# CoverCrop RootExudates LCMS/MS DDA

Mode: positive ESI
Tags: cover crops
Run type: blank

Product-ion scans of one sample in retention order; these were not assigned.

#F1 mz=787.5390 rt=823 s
strong (>30%): 787.540
weak (<5%): 347.230 390.261 457.321 542.883 563.081 625.902 679.284 725.499 772.806

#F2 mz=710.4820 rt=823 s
strong (>30%): 609.377 647.422 648.417 665.439
medium (5-30%): 553.318 591.362 609.359 648.442 666.430 710.480

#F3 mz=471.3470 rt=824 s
strong (>30%): 205.124 207.103 361.204
medium (5-30%): 181.121 208.117 247.130 421.397 425.318 431.319 453.414

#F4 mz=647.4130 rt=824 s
strong (>30%): 148.107 342.239 358.882 383.208 430.212 475.363 480.229 482.324 535.313 591.373

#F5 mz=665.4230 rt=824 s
strong (>30%): 591.361 647.426
medium (5-30%): 284.224 479.260 553.310 592.372 609.391 634.439 648.410 648.434

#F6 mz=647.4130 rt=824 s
strong (>30%): 647.411
medium (5-30%): 127.141 129.076 211.097 292.225 345.183 556.370 591.371 636.189
weak (<5%): 157.120

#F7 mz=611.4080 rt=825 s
strong (>30%): 593.612
medium (5-30%): 117.090 236.176 294.320 355.081 372.242 382.749 459.740 500.239 584.483

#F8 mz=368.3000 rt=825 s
strong (>30%): 89.057 326.966 368.297
medium (5-30%): 174.091 193.127 205.085 225.075 295.118 327.971 353.049

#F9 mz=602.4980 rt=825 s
strong (>30%): 149.068 186.901 263.103 297.243 345.305 547.402 584.521
medium (5-30%): 144.145

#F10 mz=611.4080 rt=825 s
strong (>30%): 133.095 171.121 193.167 341.279 504.907 553.373 565.416 593.600 594.600
medium (5-30%): 387.287

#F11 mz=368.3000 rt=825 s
strong (>30%): 95.087 165.085 172.098 184.072 193.081 217.110 259.139 297.101 307.145 326.971

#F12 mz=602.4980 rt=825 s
strong (>30%): 193.160 232.218 279.094 303.237 320.259 402.373 473.320 517.234 575.382

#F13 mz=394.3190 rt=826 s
strong (>30%): 95.088 123.117 164.146 173.101 191.109 226.230 282.236 312.325 322.249 325.249

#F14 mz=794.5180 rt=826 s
strong (>30%): 794.527
medium (5-30%): 117.092 121.053 175.136 233.180 309.229 353.249 581.431 674.525 679.442

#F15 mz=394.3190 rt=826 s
strong (>30%): 312.329 377.348
medium (5-30%): 107.076 177.165 191.182 193.047 235.250 312.351 313.330 377.258

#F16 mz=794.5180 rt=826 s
strong (>30%): 233.162 233.174 291.220 655.042 716.479
medium (5-30%): 311.333 349.252 370.285 407.293 656.499

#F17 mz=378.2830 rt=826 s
strong (>30%): 137.128 147.072 152.114 329.329 335.214 360.269 378.280
medium (5-30%): 235.101 322.220 348.330

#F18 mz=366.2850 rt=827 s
strong (>30%): 149.088 171.124 249.107 292.116 296.247 323.265

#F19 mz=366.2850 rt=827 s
strong (>30%): 366.287
medium (5-30%): 64.982 135.116 143.001 164.124 179.103 308.203 324.996 326.970 349.198

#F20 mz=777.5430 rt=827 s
strong (>30%): 777.552
medium (5-30%): 133.107 157.106 299.260 419.315 636.453 741.528
weak (<5%): 355.079 583.415 759.616

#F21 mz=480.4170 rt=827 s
strong (>30%): 210.151
medium (5-30%): 100.122 111.049 128.069 128.082 182.157 183.162 211.163 283.183 462.247

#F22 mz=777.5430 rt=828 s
strong (>30%): 777.544
medium (5-30%): 259.111 431.065 494.301 747.520
weak (<5%): 214.143 275.160 275.197 446.123 511.335

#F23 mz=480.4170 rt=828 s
strong (>30%): 210.150
medium (5-30%): 69.041 100.075 111.047 128.067 128.073 182.152 211.155
weak (<5%): 100.084 151.094

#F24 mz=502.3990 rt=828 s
strong (>30%): 135.082 295.172 296.175
medium (5-30%): 79.050 91.061 265.201 277.157 277.170 461.430 484.427

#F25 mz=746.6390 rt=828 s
strong (>30%): 133.092 155.100 175.091 262.180 276.178 315.188 539.291 591.454 593.252 645.529

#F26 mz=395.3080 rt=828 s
strong (>30%): 81.071 93.070 123.119 161.091 173.106 193.199 313.316 313.330 340.266 354.375

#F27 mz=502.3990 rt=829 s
strong (>30%): 135.085 135.091 135.121 159.118 179.054 243.079 277.160 277.171 391.214 447.973

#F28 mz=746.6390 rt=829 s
strong (>30%): 115.083 133.089 230.171 257.188 278.195 413.316 549.499 719.467 729.326 731.547

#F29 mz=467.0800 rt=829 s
strong (>30%): 121.098 210.115 267.141 268.018 423.363 426.380 427.300

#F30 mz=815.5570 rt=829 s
strong (>30%): 815.561
medium (5-30%): 690.127 800.663
weak (<5%): 175.129 344.408 401.247 481.270 483.244 696.501 742.490

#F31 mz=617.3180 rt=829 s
strong (>30%): 149.032 237.142 257.122 336.223 361.182 439.155 450.364 492.198 573.439

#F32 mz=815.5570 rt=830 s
strong (>30%): 815.558
medium (5-30%): 773.309
weak (<5%): 509.390 621.562 695.482 752.587 769.514 770.546 808.374 809.739

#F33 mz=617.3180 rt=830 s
strong (>30%): 107.085 259.216 279.146 310.139 449.396 478.381 526.202 542.572 571.354 600.566

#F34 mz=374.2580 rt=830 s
strong (>30%): 109.094 207.209 210.230
medium (5-30%): 125.103 139.017 198.136 263.174 347.205

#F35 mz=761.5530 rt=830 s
strong (>30%): 761.552
weak (<5%): 109.102 252.144 253.220 293.188 496.448 643.966 669.449 695.603 714.431

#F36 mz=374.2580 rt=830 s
strong (>30%): 147.116 165.130 189.075 233.144 267.992 268.001 273.165 304.266 316.237 374.262

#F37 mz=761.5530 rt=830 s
strong (>30%): 761.552
medium (5-30%): 376.252 551.318 606.632 642.477
weak (<5%): 373.005 491.333 687.428 687.529 726.660

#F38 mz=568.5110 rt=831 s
strong (>30%): 550.526 551.521
medium (5-30%): 133.084 244.225 244.240 306.319 324.319 324.331 325.346 551.545

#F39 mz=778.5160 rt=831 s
strong (>30%): 778.520
medium (5-30%): 185.004 283.041 297.083 307.259 374.094 389.233 536.448 594.480 623.374

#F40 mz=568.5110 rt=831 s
strong (>30%): 550.523 551.523
medium (5-30%): 89.065 149.137 245.227 306.323 306.336 324.327 325.328 532.511

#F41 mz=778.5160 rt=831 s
strong (>30%): 778.520
medium (5-30%): 224.952 561.845 693.546
weak (<5%): 158.981 177.123 209.200 519.436 623.533 712.280

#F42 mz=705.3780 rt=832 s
strong (>30%): 705.385
weak (<5%): 327.097 355.082 412.412 517.716 585.429 591.381 607.400 618.436 664.367

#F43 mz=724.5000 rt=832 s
strong (>30%): 623.391 679.450 680.467
medium (5-30%): 567.318 568.322 624.381 661.447 679.543 681.440 724.493

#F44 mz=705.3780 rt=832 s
strong (>30%): 705.385
medium (5-30%): 688.663
weak (<5%): 175.136 277.253 279.098 291.275 356.085 585.437 595.463 663.464

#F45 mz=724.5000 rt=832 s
strong (>30%): 679.451 680.458
medium (5-30%): 567.323 568.333 623.385 623.405 624.394 661.444 680.439 724.507

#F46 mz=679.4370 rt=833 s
strong (>30%): 567.324 623.390 624.394 661.440 679.434
medium (5-30%): 511.274 512.273 568.328 605.379 662.445

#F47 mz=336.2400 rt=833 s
strong (>30%): 126.064 137.051 172.092 172.116 179.073 196.117 208.116 220.139 291.191 294.096

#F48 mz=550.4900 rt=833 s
strong (>30%): 97.069 155.099 199.138 244.229 277.132 306.318 324.323 324.336 410.366 443.351

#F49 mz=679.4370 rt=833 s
strong (>30%): 511.275 567.325 605.385 606.380 623.389 661.431 662.441 679.442
medium (5-30%): 568.335 661.453

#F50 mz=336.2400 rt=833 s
strong (>30%): 210.122 211.129 233.122 240.070 336.243
medium (5-30%): 149.056 170.098 221.131 281.006 294.739

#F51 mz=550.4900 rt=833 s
strong (>30%): 109.108 269.224 288.710 324.330 324.351 383.181 439.209 493.252 495.254 550.492

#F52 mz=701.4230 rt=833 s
strong (>30%): 701.430
weak (<5%): 89.063 133.088 175.137 249.081 431.324 461.707 597.426 659.491 661.960

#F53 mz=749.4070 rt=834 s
strong (>30%): 749.413
weak (<5%): 124.088 357.236 368.301 385.315 437.311 450.325 660.485 670.541 735.182

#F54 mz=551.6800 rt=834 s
strong (>30%): 217.160 221.138 280.275 313.177 381.282 419.420 466.356 515.427 534.485

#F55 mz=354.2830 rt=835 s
strong (>30%): 103.073 103.078 122.105 135.124 149.064 192.098 240.079 241.083 243.067 268.134

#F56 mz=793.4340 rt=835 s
strong (>30%): 793.439
medium (5-30%): 522.881 608.262 667.393 717.542
weak (<5%): 117.094 545.389 711.907 720.481 749.484

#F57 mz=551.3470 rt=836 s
strong (>30%): 71.090 109.107 116.048 124.073 201.100 223.114 299.278 343.325 511.285 535.977

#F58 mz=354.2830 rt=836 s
strong (>30%): 81.066 95.092 98.978 150.087 207.964 220.115 254.101 268.126 281.111 313.351

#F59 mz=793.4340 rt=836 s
strong (>30%): 793.434
weak (<5%): 423.313 453.277 465.370 594.575 617.656 670.933 678.657 748.394

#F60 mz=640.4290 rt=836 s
strong (>30%): 108.092 158.996 162.125 208.141 281.253 312.336 437.214 600.456

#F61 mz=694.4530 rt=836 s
strong (>30%): 593.341 649.406
medium (5-30%): 271.233 295.290 296.264 594.340 595.359 650.388 650.407 650.432

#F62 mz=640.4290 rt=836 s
strong (>30%): 363.290 484.812 545.375 599.981 622.121
medium (5-30%): 95.081 219.120 495.433

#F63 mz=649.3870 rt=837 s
strong (>30%): 537.279 538.292 593.339 594.341
medium (5-30%): 289.124 363.179 387.171 387.196 481.224 537.295

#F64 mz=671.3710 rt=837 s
strong (>30%): 85.107 281.056 283.262 319.299 336.325 473.256 604.488 608.536 625.548 630.371

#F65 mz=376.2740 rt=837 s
strong (>30%): 91.059 178.066 190.083 235.127

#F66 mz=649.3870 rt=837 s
strong (>30%): 537.279 593.344 594.346 649.387
medium (5-30%): 210.133 387.170 505.351 538.288 593.372 594.329

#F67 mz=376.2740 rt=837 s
strong (>30%): 111.115 147.120 154.040 177.064 205.106 206.082 228.105 245.120 340.301 343.206

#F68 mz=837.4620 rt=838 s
strong (>30%): 837.470
medium (5-30%): 281.051 284.198 449.360 559.482 795.551
weak (<5%): 534.416 564.529 669.415 824.031

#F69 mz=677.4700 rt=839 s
strong (>30%): 272.154 278.152 295.220 531.472 574.341 633.435 636.940 640.509 665.665 674.019

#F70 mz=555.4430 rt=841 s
strong (>30%): 133.088 141.175
medium (5-30%): 213.039 253.265 313.187 371.219 461.466 496.437 504.740 528.274

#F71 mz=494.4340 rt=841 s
strong (>30%): 210.153
medium (5-30%): 111.046 128.077 129.070 182.156 211.151 211.166 289.205 396.324 455.386

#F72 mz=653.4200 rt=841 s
strong (>30%): 107.084 425.240 500.335 617.476
medium (5-30%): 352.320 475.010 593.376 615.514

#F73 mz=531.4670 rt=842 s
strong (>30%): 178.127 247.206 280.086 366.995 449.268 449.991 473.256 491.397 492.232 500.387

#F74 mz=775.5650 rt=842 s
strong (>30%): 775.570
weak (<5%): 316.278 492.335 492.474 513.937 565.477 711.559 747.495 758.138 758.728

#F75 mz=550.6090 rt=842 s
strong (>30%): 335.134 510.227 550.613
medium (5-30%): 278.098 301.172 316.182 473.480 495.270 507.330 509.410

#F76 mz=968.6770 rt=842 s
strong (>30%): 968.666
medium (5-30%): 233.172 312.263 438.315 441.234 653.781 731.495 757.615 868.170 945.997

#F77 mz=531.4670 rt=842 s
strong (>30%): 151.095 209.149 217.058 296.185 408.981 457.292 499.234

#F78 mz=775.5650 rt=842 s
strong (>30%): 132.097 254.208 280.166 330.249 381.267 393.885 604.552 632.905 691.483 735.518

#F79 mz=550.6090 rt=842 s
strong (>30%): 81.076 116.930 162.135 318.104 383.181 390.391 438.267 495.252

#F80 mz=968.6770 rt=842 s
strong (>30%): 968.663
medium (5-30%): 297.242 457.871 487.385 630.431 819.749 886.982 890.095

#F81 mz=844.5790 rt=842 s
strong (>30%): 844.578
medium (5-30%): 765.536
weak (<5%): 183.211 402.461 432.297 673.047 704.990 708.704 798.542

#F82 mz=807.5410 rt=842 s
strong (>30%): 807.553
medium (5-30%): 311.300 576.412 609.931 647.404 779.560
weak (<5%): 438.289 541.380 571.376 581.478

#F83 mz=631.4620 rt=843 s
strong (>30%): 175.133 631.460
medium (5-30%): 224.153 293.201 460.443

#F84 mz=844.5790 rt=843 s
strong (>30%): 844.584
weak (<5%): 437.967 486.377 532.355 589.547 644.320 667.539 690.342 703.906 784.566

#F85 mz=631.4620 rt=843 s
strong (>30%): 233.171 251.203 319.229 393.197 439.319 443.311 473.355 479.788 558.526 585.546

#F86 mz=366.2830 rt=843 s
strong (>30%): 103.076 185.129 189.126 240.169 265.188 279.122 280.196 295.142 324.981 326.140

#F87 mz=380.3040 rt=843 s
strong (>30%): 64.982 216.180 242.019 256.168 277.145 296.093 340.364 341.090 363.208 364.215

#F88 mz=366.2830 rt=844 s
strong (>30%): 237.097 261.110 265.137 280.117 280.209 284.034 309.187 311.993 325.998 327.066

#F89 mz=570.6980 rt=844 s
strong (>30%): 89.065 133.086 177.106 492.428 570.699
medium (5-30%): 167.118 177.114 179.105 311.134 514.273

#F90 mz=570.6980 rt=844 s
strong (>30%): 133.092 177.124 226.222 239.139 371.227 463.377 516.280 529.247 565.107 570.699

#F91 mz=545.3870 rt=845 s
strong (>30%): 206.053 309.202 379.374 424.690
medium (5-30%): 147.114 205.089 394.213

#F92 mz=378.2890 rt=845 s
strong (>30%): 113.063 157.099 178.171 203.149 221.152 223.090 343.311 349.196 361.173

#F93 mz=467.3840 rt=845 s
strong (>30%): 89.059 179.075 197.138 239.146 248.247 426.379 433.276

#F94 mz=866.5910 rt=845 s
strong (>30%): 866.592
medium (5-30%): 808.456
weak (<5%): 118.093 465.426 473.240 621.330 658.551 768.382 826.801 835.495

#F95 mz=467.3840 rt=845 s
strong (>30%): 89.066 133.085 166.133 190.100 212.246 294.197 371.125 427.251 427.405 432.287

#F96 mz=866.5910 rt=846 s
strong (>30%): 866.596
weak (<5%): 156.946 337.275 551.492 783.359 785.008 804.601 835.605

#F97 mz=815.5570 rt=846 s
strong (>30%): 815.555
medium (5-30%): 155.822 273.210 340.255 355.068 610.346 770.496 770.517 779.600 801.150

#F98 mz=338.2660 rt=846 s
strong (>30%): 57.072 95.091 97.105 100.072 123.113 278.195 280.212 281.045 338.263
medium (5-30%): 86.059

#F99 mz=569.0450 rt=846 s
strong (>30%): 133.089 185.134 286.958 327.203 351.352 361.156 371.225 496.344 525.363 557.010

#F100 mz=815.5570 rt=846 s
strong (>30%): 815.563
medium (5-30%): 101.068 281.043 397.219 647.725 683.122 694.344 724.551 734.964 783.665

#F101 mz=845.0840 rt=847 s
strong (>30%): 845.082
weak (<5%): 209.106 235.182 270.206 684.493 697.023 705.581 771.567 806.969 843.361

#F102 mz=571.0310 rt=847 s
strong (>30%): 89.066 177.118 371.229 373.229 378.196 526.493
medium (5-30%): 161.003 347.076 566.428

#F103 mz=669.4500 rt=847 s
strong (>30%): 633.502 669.456
medium (5-30%): 281.060 283.259 310.313 355.069 403.385 576.974 633.553 634.528

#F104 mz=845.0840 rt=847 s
strong (>30%): 845.083
weak (<5%): 59.051 383.218 412.374 649.735 653.792 721.376 771.598 783.560 810.393

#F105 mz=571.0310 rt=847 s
strong (>30%): 111.090 111.999 119.086 124.084 133.085 251.201 253.252 271.279 467.408 476.319

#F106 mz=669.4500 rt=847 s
strong (>30%): 115.075 415.056 431.083 431.309 473.354 553.737 625.466 633.527 634.492 651.575

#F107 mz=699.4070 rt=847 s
strong (>30%): 699.417
medium (5-30%): 259.174 327.135 429.306 439.292 459.295 499.302 681.671

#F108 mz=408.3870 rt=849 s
strong (>30%): 326.346
medium (5-30%): 133.106 217.052 235.241 313.232 327.346 365.195 368.297
weak (<5%): 214.221 352.162

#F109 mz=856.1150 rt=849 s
strong (>30%): 157.106 215.139 238.149 244.175 264.183 293.205 373.110 549.317 795.550 856.108

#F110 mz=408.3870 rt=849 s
strong (>30%): 326.343
medium (5-30%): 191.151 207.221 327.359 368.198
weak (<5%): 111.086 115.058 163.145 223.058 327.348

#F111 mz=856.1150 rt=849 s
strong (>30%): 175.160 186.132 227.108 244.169 355.205 373.092 529.345 710.222 778.543 841.078

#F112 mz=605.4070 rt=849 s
strong (>30%): 171.195 199.178 227.207 291.121 338.192 437.207 441.382 447.335 576.408
medium (5-30%): 351.858

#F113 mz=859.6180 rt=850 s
strong (>30%): 394.337 441.307 574.765 575.307 599.527 799.613

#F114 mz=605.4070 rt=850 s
strong (>30%): 185.082 219.222 227.212 277.924 335.939 373.201 407.260 437.223 472.903 486.421

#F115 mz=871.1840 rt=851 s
strong (>30%): 871.191
medium (5-30%): 117.098 214.138 225.118 542.556 700.461 768.472 867.454
weak (<5%): 387.170 487.259

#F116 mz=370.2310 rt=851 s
strong (>30%): 267.001
medium (5-30%): 81.070 133.008 147.119 207.104 209.123 230.191 251.089 328.958 352.330

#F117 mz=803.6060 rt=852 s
strong (>30%): 803.615
medium (5-30%): 712.686
weak (<5%): 173.117 222.117 295.105 295.226 347.099 475.120 661.479 775.502

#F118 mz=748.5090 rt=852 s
strong (>30%): 117.087 272.205 307.941 359.214 371.232 382.999 435.434 517.123 629.489 731.468
